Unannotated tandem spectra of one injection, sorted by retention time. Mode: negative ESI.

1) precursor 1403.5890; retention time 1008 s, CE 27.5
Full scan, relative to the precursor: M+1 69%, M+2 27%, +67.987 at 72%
1) 112.9867 <100>
2) 180.9743 <51>
3) 186.7740 <20>
4) 248.9617 <86>
5) 296.3055 <21>
6) 316.9488 <31>
7) 350.2964 <20>
8) 700.5513 <24>
9) 779.6397 <25>

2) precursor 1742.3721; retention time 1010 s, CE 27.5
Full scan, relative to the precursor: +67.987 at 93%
1) 167.2265 <21>
2) 191.7046 <21>
3) 198.7687 <22>
4) 212.4521 <24>
5) 339.1599 <28>
6) 799.6714 <100>
7) 800.6755 <41>
8) 943.7935 <35>
9) 1007.6033 <34>
10) 1450.3452 <39>

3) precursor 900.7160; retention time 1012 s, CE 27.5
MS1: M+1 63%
1) 89.0251 <100>
2) 91.9724 <9>
3) 91.9786 <6>
4) 146.1409 <4>
5) 182.9398 <3>
6) 274.8861 <4>
7) 370.1886 <3>
8) 648.6361 <6>

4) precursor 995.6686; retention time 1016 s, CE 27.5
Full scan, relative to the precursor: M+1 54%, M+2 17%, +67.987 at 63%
1) 91.9751 <14>
2) 112.9871 <100>
3) 142.1203 <3>
4) 151.8281 <3>
5) 153.1751 <3>
6) 180.9731 <4>
7) 482.8312 <3>
8) 571.2528 <4>
9) 799.6742 <12>
10) 899.0580 <3>

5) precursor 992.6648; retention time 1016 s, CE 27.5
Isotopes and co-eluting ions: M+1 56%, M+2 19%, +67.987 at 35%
1) 91.9747 <42>
2) 112.9869 <100>
3) 127.9736 <7>
4) 468.1996 <10>
5) 494.3313 <8>
6) 648.5382 <10>
7) 654.1940 <9>
8) 779.8914 <10>
9) 780.0322 <9>
10) 813.4088 <10>

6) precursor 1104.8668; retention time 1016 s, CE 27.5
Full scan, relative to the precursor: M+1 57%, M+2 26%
1) 91.9753 <50>
2) 221.1550 <64>
3) 236.1055 <100>
4) 293.1770 <35>
5) 313.1461 <10>
6) 596.1026 <13>
7) 729.4080 <13>

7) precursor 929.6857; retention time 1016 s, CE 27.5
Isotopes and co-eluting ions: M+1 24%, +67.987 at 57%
1) 91.9748 <64>
2) 112.9869 <100>
3) 125.0678 <12>
4) 129.1462 <11>
5) 180.1077 <13>
6) 193.8089 <12>
7) 210.8240 <11>
8) 281.8868 <13>
9) 291.0986 <12>
10) 617.4048 <15>

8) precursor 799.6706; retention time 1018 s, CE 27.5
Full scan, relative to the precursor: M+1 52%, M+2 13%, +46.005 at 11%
1) 78.9593 <31>
2) 91.9737 <22>
3) 141.0073 <6>
4) 168.0441 <99>
5) 234.7556 <6>
6) 339.9136 <7>
7) 472.9039 <7>
8) 660.9955 <8>
9) 707.7125 <7>
10) 799.6693 <100>

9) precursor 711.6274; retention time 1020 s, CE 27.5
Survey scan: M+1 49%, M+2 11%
1) 51.0613 <16>
2) 61.9883 <100>
3) 82.9938 <17>
4) 91.9734 <48>
5) 126.0617 <19>
6) 175.1956 <19>
7) 362.7118 <19>
8) 538.9669 <19>
9) 592.9379 <21>
10) 636.8247 <21>

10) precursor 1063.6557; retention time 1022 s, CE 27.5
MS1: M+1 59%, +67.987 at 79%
1) 79.9074 <7>
2) 91.9768 <22>
3) 112.9871 <100>
4) 128.1469 <7>
5) 152.8280 <8>
6) 235.0115 <9>
7) 511.4819 <11>
8) 647.2591 <9>
9) 723.9673 <9>

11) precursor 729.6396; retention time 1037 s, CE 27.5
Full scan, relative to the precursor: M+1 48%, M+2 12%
1) 58.8756 <4>
2) 61.9883 <100>
3) 70.6163 <4>
4) 76.5899 <4>
5) 91.9746 <18>
6) 123.1731 <5>
7) 192.7503 <4>
8) 219.7230 <4>
9) 357.2961 <5>

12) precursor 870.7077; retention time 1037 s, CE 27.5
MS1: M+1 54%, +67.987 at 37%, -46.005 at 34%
1) 71.0140 <42>
2) 89.0253 <43>
3) 91.9779 <73>
4) 101.0255 <52>
5) 119.0363 <31>
6) 129.0019 <25>
7) 404.4285 <25>
8) 576.0475 <26>
9) 624.3652 <29>
10) 662.6473 <100>

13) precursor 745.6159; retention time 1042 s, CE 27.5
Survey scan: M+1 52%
1) 61.9304 <2>
2) 91.9747 <8>
3) 165.8913 <2>
4) 515.3046 <2>
5) 745.6151 <100>

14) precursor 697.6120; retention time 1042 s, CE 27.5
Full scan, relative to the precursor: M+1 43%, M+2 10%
1) 61.9883 <100>
2) 69.9741 <5>
3) 91.9745 <24>
4) 91.9799 <8>
5) 108.0210 <6>
6) 385.8068 <7>
7) 457.5020 <8>

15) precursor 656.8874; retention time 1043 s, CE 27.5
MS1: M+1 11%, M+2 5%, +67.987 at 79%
1) 57.9240 <24>
2) 91.9711 <45>
3) 91.9768 <100>
4) 124.0531 <31>
5) 265.0416 <32>
6) 485.9951 <31>
7) 629.0681 <39>

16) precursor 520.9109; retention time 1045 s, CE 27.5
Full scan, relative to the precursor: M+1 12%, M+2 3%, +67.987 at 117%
1) 52.0191 <29>
2) 91.9727 <100>
3) 91.9790 <61>
4) 112.9874 <62>
5) 128.1143 <31>
6) 351.9574 <35>
7) 381.2044 <31>

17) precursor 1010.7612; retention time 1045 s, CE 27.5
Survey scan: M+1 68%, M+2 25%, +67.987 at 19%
1) 91.9721 <53>
2) 91.9780 <87>
3) 105.9793 <35>
4) 112.9872 <100>
5) 145.0253 <29>
6) 163.1080 <28>
7) 283.2425 <45>
8) 327.2336 <99>
9) 446.0959 <31>
10) 460.8383 <35>

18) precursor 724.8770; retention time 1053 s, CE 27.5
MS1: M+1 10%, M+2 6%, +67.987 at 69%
1) 69.0294 <33>
2) 91.9724 <100>
3) 91.9783 <56>
4) 112.9869 <91>
5) 180.9743 <46>
6) 232.0029 <49>
7) 248.9604 <68>

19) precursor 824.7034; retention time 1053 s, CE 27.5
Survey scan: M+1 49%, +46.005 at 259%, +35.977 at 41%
1) 59.0138 <79>
2) 71.0138 <47>
3) 89.0253 <74>
4) 91.9742 <100>
5) 101.0252 <67>
6) 119.0367 <44>
7) 205.2575 <38>
8) 361.6913 <36>
9) 662.6394 <82>
10) 782.0007 <36>

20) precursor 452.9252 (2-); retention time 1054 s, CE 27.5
1) 91.9762 <26>
2) 112.9872 <100>
3) 115.7768 <10>
4) 130.1789 <10>
5) 180.9739 <15>
6) 248.9604 <14>
7) 337.3018 <12>
8) 431.7098 <10>
9) 431.7680 <10>
10) 552.4102 <10>

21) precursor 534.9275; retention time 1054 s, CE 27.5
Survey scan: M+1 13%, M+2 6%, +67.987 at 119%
1) 53.0439 <58>
2) 77.0420 <95>
3) 91.9771 <96>
4) 112.9868 <100>
5) 263.1097 <90>
6) 503.4837 <89>
7) 517.6086 <87>

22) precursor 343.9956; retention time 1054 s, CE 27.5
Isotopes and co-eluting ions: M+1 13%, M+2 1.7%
1) 80.9347 <18>
2) 91.9772 <27>
3) 103.9212 <30>
4) 196.1041 <21>
5) 256.0163 <55>
6) 300.0048 <100>
7) 302.2128 <23>
8) 343.9944 <46>

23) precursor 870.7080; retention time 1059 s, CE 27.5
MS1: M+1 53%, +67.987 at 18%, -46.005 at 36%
1) 84.8829 <21>
2) 91.9736 <100>
3) 287.3114 <27>
4) 325.2738 <27>
5) 386.9851 <26>
6) 489.7871 <35>
7) 662.6516 <36>
8) 752.1694 <33>

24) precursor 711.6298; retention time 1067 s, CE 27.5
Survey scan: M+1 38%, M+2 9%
1) 61.9883 <100>
2) 91.9769 <95>
3) 132.9417 <34>
4) 153.0866 <31>

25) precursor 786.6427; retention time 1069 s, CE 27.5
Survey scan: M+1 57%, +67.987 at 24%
1) 85.0755 <8>
2) 91.9741 <36>
3) 91.9794 <14>
4) 269.3041 <9>
5) 281.2483 <100>
6) 309.2800 <14>
7) 337.3108 <45>
8) 548.2748 <14>
9) 575.3883 <11>
10) 655.8472 <11>

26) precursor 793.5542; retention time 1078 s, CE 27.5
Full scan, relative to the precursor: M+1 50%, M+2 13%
1) 87.9263 <37>
2) 91.9729 <100>
3) 103.9217 <64>
4) 104.9296 <41>
5) 159.9353 <32>
6) 327.1748 <32>
7) 415.8200 <33>
8) 531.6476 <31>
9) 782.8259 <34>

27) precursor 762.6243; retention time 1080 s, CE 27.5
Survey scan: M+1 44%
1) 80.0621 <58>
2) 91.9729 <100>
3) 142.0705 <68>
4) 159.9888 <72>
5) 203.1021 <67>
6) 240.0811 <69>
7) 284.7563 <67>
8) 650.9965 <86>

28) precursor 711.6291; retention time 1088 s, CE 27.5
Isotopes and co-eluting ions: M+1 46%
1) 61.9883 <100>
2) 63.0255 <20>
3) 91.9729 <35>
4) 91.9780 <40>
5) 96.9043 <24>
6) 358.3546 <24>
7) 698.6891 <26>

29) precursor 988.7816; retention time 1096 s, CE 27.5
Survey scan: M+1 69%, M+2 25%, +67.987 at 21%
1) 91.9724 <23>
2) 91.9784 <18>
3) 113.1362 <9>
4) 305.2484 <17>
5) 331.2642 <100>
6) 395.3224 <10>
7) 412.3279 <10>
8) 518.8857 <10>
9) 662.2248 <12>
10) 988.7708 <25>

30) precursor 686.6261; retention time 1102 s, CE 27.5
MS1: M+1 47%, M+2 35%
1) 91.9756 <100>
2) 96.0733 <28>
3) 208.1371 <32>
4) 303.9715 <34>
5) 411.7465 <31>
6) 585.0833 <40>

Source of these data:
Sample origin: Mus musculus
Instrument: Thermo Q Exactive Orbitrap
Sample: medium: linoleic acid-enriched diet; material: blood plasma; treatment: vehicle; diet: LA; chromatography: Reversed phase; Thermo Acclaim C30 (150 x 2.1mm,3um); sample source: Plasma
Project: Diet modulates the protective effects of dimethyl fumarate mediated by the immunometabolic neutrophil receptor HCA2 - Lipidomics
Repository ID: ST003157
